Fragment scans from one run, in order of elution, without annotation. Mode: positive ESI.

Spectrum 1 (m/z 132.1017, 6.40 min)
high (> 33 %) at m/z 86.098,132.099.

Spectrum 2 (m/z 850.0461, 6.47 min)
mid (8–33 %) at m/z 231.080,244.106,248.915,319.939,332.147,342.167,359.945,431.960,563.958,675.972,807.900.
high (> 33 %) at m/z 807.999,809.004,850.053.

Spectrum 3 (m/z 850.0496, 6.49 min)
mid (8–33 %) at m/z 187.146,188.073,230.112,232.091,256.946,258.177,299.933,319.927,359.946,675.926,789.174.
high (> 33 %) at m/z 227.932,231.076,807.991.

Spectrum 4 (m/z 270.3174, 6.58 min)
mid (8–33 %) at m/z 181.098.
high (> 33 %) at m/z 270.316.

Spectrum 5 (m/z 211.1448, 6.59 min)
low (≤ 8 %) at m/z 99.051,138.129,165.164.
high (> 33 %) at m/z 211.147.

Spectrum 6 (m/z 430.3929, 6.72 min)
low (≤ 8 %) at m/z 313.086,334.695.
mid (8–33 %) at m/z 229.148,269.247,301.088,310.755,312.305,341.309.
high (> 33 %) at m/z 311.289.

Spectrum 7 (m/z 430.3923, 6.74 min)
mid (8–33 %) at m/z 127.152,211.022,267.270,301.115,311.252,312.271,313.303,317.082,370.308,394.743,395.182,411.031.
high (> 33 %) at m/z 311.288,430.391.

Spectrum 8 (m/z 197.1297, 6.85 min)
mid (8–33 %) at m/z 169.132.
high (> 33 %) at m/z 197.128.

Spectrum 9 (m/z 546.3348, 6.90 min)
low (≤ 8 %) at m/z 119.086,264.055,377.167,393.207,431.190,432.193,432.237.
mid (8–33 %) at m/z 319.108,376.171,488.308.
high (> 33 %) at m/z 263.046,375.174,431.240,487.294.

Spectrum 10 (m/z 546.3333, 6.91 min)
low (≤ 8 %) at m/z 111.119,262.994,375.109,393.191,487.182,489.308,543.362.
mid (8–33 %) at m/z 376.174,431.227,488.298.
high (> 33 %) at m/z 263.045,319.115,375.169,487.299.

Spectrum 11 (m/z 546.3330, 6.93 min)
low (≤ 8 %) at m/z 320.255,375.103,454.217,489.310,509.285.
mid (8–33 %) at m/z 263.045,319.109,376.152,376.184,431.230,432.238,488.288.
high (> 33 %) at m/z 375.173,487.296.

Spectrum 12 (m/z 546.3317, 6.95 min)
mid (8–33 %) at m/z 119.086,263.046,318.950,319.092,319.117,320.100,338.802,376.160,432.242,488.298,546.335.
high (> 33 %) at m/z 375.176,431.235,487.296.

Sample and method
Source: Staphylococcus epidermidis
Instrument: maXis
Preparation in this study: Cultures in Tryptic Soy Broth, freeze-thawed to lyse cells, supernatant cleaned with Phree phospholipid removal plate using methanol, dried, resuspended in methanol with internal standard; LC-MS/MS on maXis qTOF.
Study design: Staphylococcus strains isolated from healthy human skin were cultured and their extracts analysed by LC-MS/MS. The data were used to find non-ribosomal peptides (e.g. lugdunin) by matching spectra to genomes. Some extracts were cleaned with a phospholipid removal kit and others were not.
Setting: healthy human skin isolate
Material: bacterial culture supernatant extract
Extract: methanol
Medium: Tryptic Soy Broth
Title: Staphylococcus healthy skin isolates
MassIVE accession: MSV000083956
